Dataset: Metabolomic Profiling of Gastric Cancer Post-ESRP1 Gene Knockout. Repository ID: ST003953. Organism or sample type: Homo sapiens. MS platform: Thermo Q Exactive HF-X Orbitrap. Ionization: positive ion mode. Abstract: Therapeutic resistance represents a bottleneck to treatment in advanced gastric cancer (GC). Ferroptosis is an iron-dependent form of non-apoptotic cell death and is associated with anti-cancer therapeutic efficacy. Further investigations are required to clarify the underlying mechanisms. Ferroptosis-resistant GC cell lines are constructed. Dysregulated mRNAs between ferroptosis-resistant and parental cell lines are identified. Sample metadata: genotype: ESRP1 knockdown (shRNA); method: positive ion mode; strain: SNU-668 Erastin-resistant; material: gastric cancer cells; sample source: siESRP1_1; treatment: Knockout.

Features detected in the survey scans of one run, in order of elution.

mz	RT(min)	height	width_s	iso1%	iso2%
243.1335	2.51	3.1e6	4	-	-
555.3060	2.51	1.7e6	6	18	-
100.0760	2.52	2.4e6	16	-	-
142.0712	2.52	2.0e6	17	-	-
114.0736	2.52	8.1e6	4	5	-
370.5394	2.52	7.4e6	5	58	-
125.1122	2.52	3.5e6	15	-	-
384.1142	2.52	3.0e6	3	21	-
364.5358	2.52	1.3e6	5	73	-
419.7053	2.53	6.0e6	3	37	-
231.1699	2.53	5.4e6	4	13	-
278.1564	2.53	2.3e6	5	27	-
361.1709	2.53	2.0e6	4	-	-
278.4071	2.53	1.3e6	4	-	-
304.1497	2.53	1.2e6	4	-	-
252.0723	2.53	1.2e6	3	-	-
375.6786	2.53	1.2e6	5	41	-
555.8076	2.53	8.2e5	5	-	-
349.5164	2.55	1.3e6	3	56	-
95.0494	2.56	1.2e6	3	-	-
382.6868	2.56	1.1e6	3	-	-
375.1871	2.56	1.0e7	3	35	-
103.1120	2.56	6.9e6	6	-	-
346.6765	2.56	3.2e6	3	40	-
344.1808	2.56	1.5e6	3	34	-
102.0918	2.57	8.0e6	3	7	-
276.1800	2.57	4.1e6	3	-	-
365.1917	2.58	1.1e6	2	-	-
334.1600	2.58	1.1e6	6	-	-
83.0380	2.59	3.5e6	5	-	-
246.1443	2.59	2.4e6	5	-	-
312.1909	2.59	1.4e6	6	-	-
95.0494	2.59	1.2e6	2	-	-
332.2171	2.59	8.4e5	4	-	-
464.2606	2.59	8.2e5	4	-	-
229.1543	2.60	8.8e6	13	13	-
114.0735	2.60	8.2e6	7	-	-
100.0247	2.60	6.6e6	6	-	-
176.0738	2.60	3.2e6	6	10	-
123.0553	2.60	3.2e6	14	-	-
330.1672	2.60	2.0e6	4	37	-
81.5211	2.60	1.6e6	37	-	-
123.0404	2.60	5.7e6	3	-	-
84.0841	2.60	1.3e6	7	-	-
241.1542	2.61	1.7e6	12	-	-
308.1654	2.61	1.4e6	3	32	-
253.1175	2.61	1.4e6	4	-	-
146.1174	2.62	8.3e6	4	6	-
83.0381	2.62	3.7e6	5	-	-
358.1966	2.62	1.3e6	4	-	-
490.7426	2.62	9.2e5	3	-	-
280.1285	2.63	2.4e6	4	-	-
188.0765	2.63	1.1e6	14	-	-
110.0089	2.63	9.7e6	2	-	-
94.5459	2.63	1.9e6	16	-	-
276.1550	2.63	9.1e5	4	-	-
124.0413	2.63	7.9e5	16	-	-
249.1569	2.64	3.2e6	4	12	-
338.1338	2.64	2.2e6	3	19	-
272.2326	2.64	1.3e6	4	-	-
235.1071	2.64	9.7e5	3	-	-
362.1549	2.64	7.9e5	4	-	-
141.0063	2.64	7.7e5	33	-	-
102.0917	2.65	8.7e6	4	-	-
103.1120	2.65	7.2e6	5	-	-
88.0761	2.65	5.7e6	5	-	-
167.0126	2.65	7.8e5	30	-	-
327.8409	2.66	2.1e6	3	70	-
74.0327	2.66	1.1e6	12	-	-
491.2591	2.66	1.1e6	2	46	-
337.1496	2.66	1.1e6	6	-	-
231.1699	2.67	2.9e6	4	-	-
330.2014	2.67	1.3e6	4	-	-
239.1485	2.67	1.0e6	6	-	-
103.1120	2.67	7.8e6	2	-	-
223.1073	2.67	3.4e6	4	18	-
130.0651	2.69	1.2e7	2	10	-
114.0735	2.69	8.6e6	10	-	-
115.0543	2.69	1.9e6	4	-	-
365.1809	2.69	1.6e6	3	51	-
206.0943	2.69	1.5e6	4	-	-
111.0097	2.69	1.4e6	64	-	-
95.0495	2.69	1.3e6	6	-	-
125.0379	2.69	1.1e6	27	-	-
83.0689	2.69	1.0e6	41	-	-
149.0477	2.69	8.4e5	13	-	-
263.0425	2.69	8.0e5	2	-	-
159.0915	2.70	1.3e7	4	12	-
132.0807	2.70	7.7e6	3	11	-
170.0600	2.70	5.8e6	4	-	-
143.0727	2.70	3.5e6	3	-	-
273.0714	2.70	3.3e6	3	21	14
160.0755	2.70	2.3e6	3	-	-
142.0650	2.70	2.2e6	4	-	-
463.2271	2.70	2.1e6	3	67	-
221.0917	2.70	1.8e6	3	-	-
157.0758	2.70	1.3e6	3	-	-
409.1857	2.70	1.0e6	2	-	-
73.5323	2.71	6.8e6	31	-	-
227.0786	2.71	2.6e6	5	-	-
363.1599	2.71	1.7e6	2	-	-
91.0545	2.71	9.8e6	2	-	-
263.1418	2.71	1.4e6	3	-	-
113.0599	2.71	1.4e6	7	-	-
211.0924	2.71	9.1e5	12	-	-
191.0944	2.71	8.2e5	13	-	-
201.0443	2.73	8.1e6	2	-	-
136.0616	2.73	5.4e6	2	-	-
95.0494	2.73	4.6e6	5	-	-
267.1333	2.73	1.8e6	4	-	-
183.0207	2.74	4.5e6	3	-	-
620.0952	2.74	3.4e6	3	-	-
125.0153	2.74	3.1e6	2	-	-
138.0234	2.74	3.0e6	3	-	-
335.1052	2.74	3.0e6	4	-	-
156.0023	2.74	2.8e6	5	-	-
328.0788	2.74	2.2e6	3	-	-
224.0259	2.74	2.2e6	2	-	-
157.0360	2.74	2.2e6	3	-	-
202.0666	2.74	2.2e6	2	-	-
423.0528	2.74	2.1e6	2	-	-
156.0733	2.74	1.8e6	5	-	-
101.0393	2.74	1.6e6	6	-	-
243.0526	2.74	1.4e6	5	-	-
139.1116	2.74	1.4e6	71	-	-
127.0124	2.74	1.2e6	2	-	-
80.0701	2.74	8.7e5	6	-	-
268.0215	2.74	1.1e7	5	20	36
202.0329	2.74	7.0e6	4	-	-
202.0992	2.74	5.9e6	2	-	-
139.0121	2.74	5.1e6	3	-	-
203.0418	2.74	4.9e6	3	-	-
165.0100	2.74	4.6e6	4	-	-
104.0497	2.74	3.6e6	3	-	-
204.0486	2.74	3.3e6	5	-	-
182.0364	2.74	3.0e6	3	-	-
102.0467	2.74	3.0e6	4	-	-
399.0864	2.74	2.6e6	2	-	-
156.0760	2.74	2.5e6	3	-	-
155.0256	2.74	2.3e6	6	-	-
467.0615	2.74	2.1e6	4	-	-
167.0070	2.74	1.8e6	5	-	-
288.0293	2.74	1.6e6	5	-	-
315.1277	2.74	1.4e6	4	-	-
155.0388	2.75	5.1e6	4	-	-
622.0929	2.75	3.9e6	3	-	-
421.0562	2.75	3.2e6	2	-	-
286.0320	2.75	3.2e6	5	-	-
309.0480	2.75	2.9e6	4	-	-
303.0564	2.75	2.1e6	4	-	-
199.3019	2.75	1.5e6	3	-	-
222.0290	2.76	7.7e6	3	-	-
214.0504	2.76	3.1e6	4	-	-
389.2024	2.76	3.1e6	3	-	-
89.0390	2.76	1.8e6	6	-	-
77.0392	2.76	1.6e6	4	-	-
118.0614	2.76	1.6e6	3	-	-
313.1307	2.77	3.8e6	5	-	-
74.0606	2.77	3.1e6	257	-	-
91.0574	2.77	3.0e6	2	-	-
261.1262	2.77	2.3e6	3	-	-
97.0651	2.77	2.0e6	82	-	-
391.1077	2.77	1.7e6	4	-	-
157.0455	2.77	1.6e6	4	-	-
200.0585	2.77	1.2e7	3	-	-
192.0688	2.77	6.9e6	3	-	-
144.0654	2.77	2.7e6	6	-	-
79.0758	2.77	2.4e6	32	-	-
260.0433	2.77	2.4e6	2	-	-
348.1757	2.78	2.1e6	7	-	-
127.1117	2.78	1.5e6	7	-	-
244.6571	2.80	1.4e6	3	-	-
295.1283	2.80	1.2e6	4	-	-
382.1948	2.81	2.3e6	2	-	-
376.1706	2.81	2.1e6	7	-	-
145.1221	2.81	1.2e6	36	-	-
145.0494	2.81	1.1e6	26	-	-
129.1274	2.81	1.1e6	84	-	-
396.8426	2.81	2.5e6	3	47	-
274.6462	2.81	2.0e6	3	-	-
524.9570	2.81	1.9e6	5	-	-
154.0078	2.81	1.3e6	3	-	-
70.0131	2.81	1.3e6	10	-	-
310.1388	2.81	9.3e5	3	-	-
202.0160	2.81	9.2e5	10	-	-
114.0735	2.82	9.6e6	7	-	-
83.0378	2.82	5.6e6	4	-	-
228.1783	2.82	5.3e6	13	-	-
249.1569	2.82	4.0e6	9	-	-
91.0577	2.82	3.9e6	4	-	-
393.9693	2.82	1.9e6	3	46	-
72.0813	2.82	1.5e6	16	-	-
525.6256	2.82	1.1e6	3	-	-
84.9601	2.82	1.0e6	11	-	-
110.0089	2.83	1.2e7	12	5	-
100.0246	2.83	7.6e6	10	-	-
88.0761	2.83	6.6e6	15	-	-
82.0142	2.83	5.6e6	21	-	-
141.9584	2.83	2.3e6	5	-	-
99.5314	2.83	1.3e6	6	-	-
332.1808	2.83	1.3e6	5	-	-
237.1229	2.83	1.2e6	2	-	-
290.1701	2.83	9.3e5	3	-	-
445.1187	2.83	8.4e5	11	-	-
209.1645	2.84	2.0e6	9	-	-
94.0655	2.84	1.5e6	44	-	-
471.7476	2.84	1.2e6	2	-	-
85.0783	2.84	1.2e6	79	-	-
368.1441	2.84	1.0e6	3	-	-
201.0080	2.84	7.8e5	9	-	-
102.0916	2.84	9.9e6	3	-	-
103.1120	2.84	8.7e6	21	-	-
525.2910	2.84	1.6e6	4	-	-
185.1329	2.84	1.0e6	3	-	-
314.2066	2.84	8.5e5	2	-	-
201.0445	2.85	1.8e6	4	-	-
447.9876	2.85	1.6e6	5	-	-
74.0327	2.85	1.3e6	17	-	-
499.9022	2.85	1.1e6	3	-	-
158.0963	2.85	1.1e6	7	-	-
300.2006	2.85	9.8e5	6	-	-
99.0808	2.85	9.6e5	23	-	-
118.0863	2.86	3.6e6	119	-	-
94.5463	2.86	2.4e6	12	-	-
318.1653	2.86	1.2e6	5	-	-
596.9812	2.86	1.1e6	5	85	-
110.0088	2.87	1.3e7	4	-	-
180.1016	2.87	1.1e7	3	10	-
480.7763	2.87	2.0e6	3	40	-
121.0842	2.87	1.3e6	4	-	-
437.2601	2.87	1.1e6	4	-	-
362.1911	2.87	9.7e5	8	-	-
123.0404	2.88	7.4e6	16	-	-
231.1699	2.88	6.5e6	4	12	-
142.0712	2.88	4.2e6	24	-	-
91.0577	2.88	3.4e6	3	-	-
390.1861	2.88	2.7e6	3	-	-
448.2383	2.88	1.1e6	6	-	-
200.0641	2.88	9.3e5	4	-	-
106.0043	2.88	8.5e5	26	-	-
246.1695	2.88	1.1e7	7	13	-
103.5608	2.88	4.0e6	11	-	-
413.2076	2.88	1.6e6	3	49	-
473.2648	2.88	1.4e6	2	67	-
630.8234	2.88	1.2e6	3	-	-
272.2324	2.88	1.0e6	10	-	-
79.0184	2.88	9.8e5	11	-	-
350.6877	2.88	9.8e5	5	-	-
83.0860	2.89	4.7e6	20	-	-
418.7370	2.89	1.1e6	5	-	-
355.1696	2.89	9.6e5	10	-	-
597.6502	2.89	9.3e5	6	-	-
499.4987	2.89	8.0e5	11	-	-
395.8074	2.90	1.1e6	7	-	-
375.1780	2.90	1.0e6	6	-	-
607.2898	2.90	1.0e6	3	-	-
225.1312	2.90	8.0e5	13	-	-
658.3405	2.91	2.5e6	8	91	-
269.0947	2.91	1.3e6	3	-	-
418.4864	2.91	1.1e6	4	-	-
114.0866	2.91	9.3e5	3	-	-
404.5695	2.91	7.9e5	4	-	-
494.2575	2.91	8.3e6	10	-	-
395.6071	2.91	2.6e6	10	-	-
494.7587	2.91	2.3e6	8	-	-
248.0946	2.91	1.1e6	4	-	-
458.2361	2.91	1.1e6	5	87	-
396.0083	2.91	8.3e5	5	-	-
494.0065	2.92	7.4e6	8	50	-
91.0577	2.92	3.6e6	29	-	-
529.7889	2.92	2.6e6	3	58	-
141.9585	2.92	2.0e6	72	-	-
130.0651	2.92	1.3e6	13	-	-
403.2173	2.92	1.0e6	5	-	-
607.6244	2.92	8.3e5	3	-	-
102.0916	2.93	1.2e7	7	-	-
499.7494	2.93	1.0e6	9	54	-
115.0948	2.94	1.1e7	5	-	-
123.0553	2.94	3.1e6	73	-	-
88.1125	2.95	3.4e6	41	10	-
114.0962	2.95	1.3e6	19	-	-
118.0652	2.95	9.1e6	7	-	-
84.0959	2.95	1.7e6	6	-	-
265.1540	2.95	9.8e5	3	-	-
395.4065	2.96	2.8e6	8	-	-
117.0574	2.96	1.3e6	6	-	-
286.1754	2.96	1.3e6	7	-	-
114.1136	2.97	1.2e6	10	-	-
101.0600	2.97	9.2e5	74	-	-
82.0142	2.98	5.6e6	8	-	-
105.0035	2.98	4.4e6	61	-	-
279.1366	2.98	9.7e5	3	-	-
83.0860	2.98	4.3e6	3	-	-
261.1439	2.98	1.4e6	4	-	-
149.0742	2.98	1.4e6	3	-	-
114.0877	2.98	1.4e6	7	-	-
301.1186	2.98	8.7e5	2	-	-
640.3645	2.98	8.6e5	8	-	-
261.1259	2.98	8.5e5	3	-	-
344.1808	2.99	2.1e6	3	-	-
308.6861	2.99	1.4e6	2	-	-
324.1545	2.99	1.0e6	3	-	-
223.0923	2.99	7.8e5	12	-	-
88.0761	3.01	6.1e6	6	-	-
462.4843	3.01	1.1e6	5	-	-
669.3376	3.01	8.0e5	5	86	-
159.1490	3.02	1.1e6	17	-	-
615.6421	3.02	1.0e6	4	78	-
96.0811	3.02	9.8e5	15	-	-
540.2821	3.02	8.9e5	4	-	-
115.0885	3.02	8.4e5	15	-	-
495.0089	3.02	8.2e5	9	-	-
136.0731	3.03	4.4e6	18	-	-
462.2336	3.03	2.1e6	5	-	-
461.9828	3.03	2.0e6	4	-	-
326.2065	3.03	1.1e6	6	-	-
204.0686	3.03	9.5e5	4	-	-
100.0246	3.04	7.8e6	9	-	-
344.2268	3.04	9.8e5	3	-	-
336.2272	3.05	8.7e5	7	-	-
81.0703	3.05	2.7e6	44	-	-
141.0064	3.05	1.5e6	11	-	-
95.0494	3.06	1.3e6	3	-	-
110.0089	3.07	1.3e7	11	-	-
587.2787	3.07	8.8e5	3	81	-
114.0948	3.08	2.0e6	5	-	-
95.0859	3.08	9.0e5	71	-	-
356.2534	3.08	8.7e5	8	-	-
115.0949	3.09	1.0e7	7	-	-
102.0916	3.09	9.8e6	4	-	-
103.1120	3.09	7.6e6	3	-	-
88.0761	3.09	6.2e6	5	-	-
83.0860	3.09	4.7e6	5	-	-
138.0490	3.09	1.2e6	36	-	-
262.1180	3.10	1.2e6	4	-	-
358.1964	3.11	1.9e6	3	16	-
449.2018	3.11	8.7e5	3	-	-
83.5363	3.12	7.2e6	32	-	-
245.1855	3.12	2.3e6	3	-	-
288.1726	3.12	8.3e5	4	-	-
73.5323	3.13	1.2e7	30	-	-
114.0736	3.13	9.5e6	11	-	-
82.0143	3.13	7.0e6	6	-	-
102.0916	3.13	1.0e7	5	-	-
100.0247	3.13	8.5e6	4	-	-
84.0952	3.13	1.9e6	3	-	-
88.1125	3.14	4.1e6	12	-	-
133.1048	3.14	1.1e6	83	-	-
172.0966	3.15	1.4e6	4	-	-
103.1120	3.16	8.4e6	8	-	-
74.0327	3.16	1.7e6	8	-	-
150.0582	3.16	1.4e6	31	-	-
95.0494	3.16	1.3e6	8	-	-
118.0350	3.16	1.2e6	57	-	-
95.0442	3.16	5.3e6	4	-	-
88.0761	3.17	6.1e6	7	-	-
353.2048	3.18	2.0e6	4	49	-
102.0916	3.19	1.0e7	9	-	-
190.0894	3.19	1.5e6	5	-	-
563.6085	3.19	1.1e6	3	127	-
100.0246	3.20	8.7e6	4	-	-
84.0668	3.20	1.8e6	6	-	-
156.0573	3.20	1.8e6	3	-	-
448.7209	3.20	1.6e6	3	54	-
139.0308	3.20	1.3e6	2	-	-
388.2531	3.21	1.3e6	3	-	-
114.0735	3.22	8.9e6	8	-	-
265.1541	3.22	1.5e6	4	-	-
83.5363	3.24	7.3e6	6	-	-
88.1125	3.24	4.1e6	11	-	-
354.2379	3.24	1.6e6	7	21	-
102.1280	3.24	1.1e7	31	-	-
320.1233	3.24	5.5e6	4	18	-
86.0969	3.25	4.0e6	26	-	-
160.1331	3.25	8.6e5	4	-	-
100.0247	3.26	8.5e6	3	-	-
84.0949	3.26	1.6e6	4	-	-
252.1749	3.26	1.0e6	3	-	-
110.0089	3.27	1.4e7	8	-	-
120.0237	3.28	1.0e6	86	-	-
95.0442	3.30	5.2e6	6	-	-
73.5323	3.31	1.2e7	3	-	-
102.0916	3.31	1.0e7	8	-	-
114.0735	3.31	9.6e6	5	-	-
532.2603	3.31	7.8e6	3	26	-
103.5608	3.31	7.2e6	31	-	-
277.6185	3.31	1.8e6	3	41	-
84.0782	3.31	1.7e6	9	-	-
132.1019	3.31	1.2e7	52	-	-
446.2598	3.31	2.2e6	3	-	-
84.0667	3.31	1.8e6	3	-	-
74.0330	3.31	1.4e6	6	-	-
124.0411	3.31	1.4e6	15	-	-
503.9623	3.31	9.9e5	4	70	-
346.1965	3.31	8.4e5	3	-	-
82.0142	3.33	6.9e6	4	-	-
289.1614	3.33	8.4e5	4	-	-
103.1120	3.35	8.2e6	9	-	-
74.0329	3.35	1.5e6	8	-	-
360.2120	3.35	1.3e6	3	-	-
